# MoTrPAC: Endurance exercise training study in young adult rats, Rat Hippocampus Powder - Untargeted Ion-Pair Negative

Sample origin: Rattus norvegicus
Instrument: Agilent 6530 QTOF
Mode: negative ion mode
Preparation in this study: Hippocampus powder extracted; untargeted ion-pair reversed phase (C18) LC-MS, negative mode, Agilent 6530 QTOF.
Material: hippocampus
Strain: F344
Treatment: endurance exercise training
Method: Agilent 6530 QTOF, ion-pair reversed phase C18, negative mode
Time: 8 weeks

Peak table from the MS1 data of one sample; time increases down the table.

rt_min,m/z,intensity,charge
7.31,1029.109,1.7e3,-
7.31,1023.102,1.7e3,-
7.31,358.947,1.5e3,-
7.31,1182.161,1.3e3,-
7.31,1092.113,1.1e3,-
7.31,1127.092,1.0e3,-
7.31,1078.091,1.0e3,-
7.33,519.052,4.9e3,1
7.33,645.096,3.1e3,1
7.33,966.095,1.4e3,1
7.33,960.081,1.2e3,1
7.33,629.129,1.0e3,-
7.35,604.055,2.0e3,-
7.35,1105.110,1.6e3,-
7.35,667.079,1.1e3,-
7.36,1064.068,1.4e3,-
7.36,1042.088,1.1e3,-
7.38,426.032,1.2e3,-
7.40,173.010,1.8e3,-
7.40,422.997,1.4e3,-
7.41,463.010,1.4e3,-
7.41,145.015,1.4e3,-
7.43,498.986,1.4e3,-
7.43,700.119,1.0e3,-
7.46,914.099,1.3e3,-
7.46,558.082,1.1e3,-
7.48,536.097,1.0e3,-
7.51,1024.005,4.7e3,1
7.51,481.009,4.2e3,-
7.51,459.029,3.9e3,-
7.51,103.004,3.1e3,-
7.51,606.999,1.8e3,-
7.51,580.127,1.8e3,-
7.51,552.063,1.8e3,-
7.51,733.009,1.8e3,-
7.51,688.092,1.6e3,-
7.51,726.975,1.1e3,-
7.51,502.993,1.1e3,-
7.51,985.004,1.0e3,-
7.53,458.073,4.2e3,-
7.53,350.109,1.7e3,-
7.53,601.104,1.4e3,-
7.53,711.033,1.2e3,-
7.53,355.005,1.1e3,-
7.55,229.012,4.2e3,-
7.55,281.082,1.8e3,-
7.55,600.984,1.4e3,-
7.55,87.010,1.2e3,-
7.55,630.986,1.0e3,-
7.55,584.988,1.0e3,-
7.56,489.041,2.9e3,-
7.56,763.021,1.0e3,-
7.58,187.982,2.2e3,-
7.58,217.004,1.2e3,-
7.58,466.986,1.0e3,-
7.60,473.030,2.4e3,-
7.60,503.038,2.2e3,-
7.60,1033.988,1.1e3,-
7.60,725.027,1.0e3,-
7.60,609.007,1.0e3,-
7.61,221.030,5.1e3,-
7.61,511.021,2.3e3,-
7.61,214.182,1.6e3,-
7.61,456.997,1.3e3,-
7.61,599.018,1.1e3,-
7.63,465.049,2.6e3,-
7.63,117.019,1.5e3,-
7.63,132.924,1.5e3,-
7.65,115.920,1.2e3,-
7.65,496.998,1.2e3,-
7.65,467.039,1.1e3,-
7.65,654.985,1.1e3,-
7.65,131.945,1.0e3,-
7.65,1052.948,1.0e3,-
7.66,572.992,1.2e3,-
7.68,130.944,4.7e3,-
7.68,482.082,4.4e3,-
7.68,116.929,3.8e3,-
7.68,622.117,3.7e3,1
7.68,476.069,2.9e3,-
7.68,630.098,2.8e3,1
7.68,59.015,2.6e3,-
7.68,644.100,2.2e3,-
7.68,685.155,2.1e3,-
7.68,652.079,1.8e3,-
7.68,580.985,1.3e3,-
7.68,469.026,1.1e3,-
7.68,823.145,1.1e3,-
7.68,629.052,1.0e3,-
7.70,682.134,3.7e3,-
7.70,498.053,3.0e3,-
7.70,478.024,2.5e3,-
7.70,779.183,2.4e3,-
7.70,726.098,2.2e3,1
7.70,504.999,1.9e3,-
7.70,374.992,1.9e3,-
7.70,463.074,1.6e3,-
7.70,119.947,1.6e3,-
7.70,558.067,1.5e3,-
7.70,587.005,1.5e3,-
7.70,463.011,1.3e3,-
7.70,684.131,1.2e3,-
7.70,372.170,1.2e3,-
7.70,511.225,1.2e3,-
7.70,956.115,1.1e3,-
7.70,569.031,1.1e3,-
7.70,141.017,1.0e3,-
7.71,682.088,2.8e3,-
7.71,303.033,2.3e3,-
7.71,602.996,2.1e3,-
7.71,607.023,2.0e3,1
7.71,920.135,2.0e3,-
7.71,580.049,1.4e3,-
7.71,563.058,1.4e3,-
7.71,296.184,1.3e3,-
7.71,889.036,1.2e3,-
7.71,500.006,1.1e3,-
7.71,934.088,1.1e3,-
7.71,1002.089,1.1e3,-
7.71,598.984,1.1e3,-
7.71,496.192,1.0e3,-
7.71,454.174,1.0e3,-
7.73,585.042,4.0e3,-
7.73,489.037,2.8e3,-
7.73,541.038,2.7e3,-
7.73,363.007,2.3e3,-
7.73,445.010,2.3e3,-
7.73,438.994,2.2e3,-
7.73,358.947,2.0e3,-
7.73,520.994,2.0e3,-
7.73,1051.946,1.8e3,-
7.73,942.119,1.2e3,-
7.73,956.978,1.1e3,-
7.73,398.980,1.1e3,-
7.75,527.011,1.8e3,-
7.75,563.011,1.5e3,-
7.75,548.973,1.1e3,-
7.76,548.095,4.4e3,-
7.76,570.077,2.7e3,-
7.76,96.970,1.6e3,-
7.76,823.041,1.3e3,-
7.76,801.062,1.2e3,-
7.76,592.058,1.0e3,-
7.78,429.021,3.1e3,-
7.78,168.991,2.4e3,-
7.78,78.960,1.3e3,-
7.80,451.002,3.2e3,-
7.80,621.001,1.5e3,-
7.80,642.976,1.0e3,-
7.81,338.987,1.3e3,-
7.83,775.036,1.7e3,-
7.83,530.977,1.0e3,-
7.85,536.991,2.4e3,-
7.85,706.987,1.9e3,-
7.85,797.017,1.9e3,-
7.85,599.986,1.7e3,-
7.85,887.050,1.3e3,-
7.85,627.021,1.2e3,-
7.85,724.115,1.0e3,-
7.86,605.040,4.3e3,-
7.86,268.916,2.9e3,-
7.86,702.133,2.8e3,1
7.86,509.016,2.7e3,-
7.86,685.012,2.5e3,1
7.86,511.036,2.5e3,-
7.86,429.989,2.1e3,-
7.86,405.030,2.1e3,-
7.86,553.048,2.0e3,-
7.86,1121.051,1.7e3,1
7.86,1053.006,1.4e3,-
7.86,1143.033,1.3e3,-
7.86,612.989,1.1e3,-
7.86,1049.025,1.1e3,-
7.86,630.112,9.9e2,-
7.88,422.955,4.9e3,-
7.88,929.075,4.6e3,1
7.88,861.026,4.6e3,1
7.88,420.998,4.2e3,-
7.88,951.057,3.8e3,1
7.88,1163.079,3.2e3,1
7.88,1031.027,2.8e3,-
7.88,789.005,2.5e3,-
7.88,983.997,2.2e3,-
7.88,469.229,1.9e3,-
7.88,627.067,1.9e3,-
7.88,481.018,1.6e3,-
7.88,946.011,1.5e3,-
7.88,769.991,1.4e3,-
7.88,713.012,1.4e3,-
7.88,700.153,1.3e3,-
7.88,1091.054,1.1e3,-
7.88,471.039,1.1e3,-
7.88,876.996,1.1e3,-
7.88,958.997,1.0e3,-
7.88,899.060,9.8e2,-
7.89,754.024,4.5e3,1
7.89,691.028,4.1e3,1
7.89,1185.060,3.0e3,1
7.89,767.022,2.6e3,-
7.89,503.000,2.6e3,-
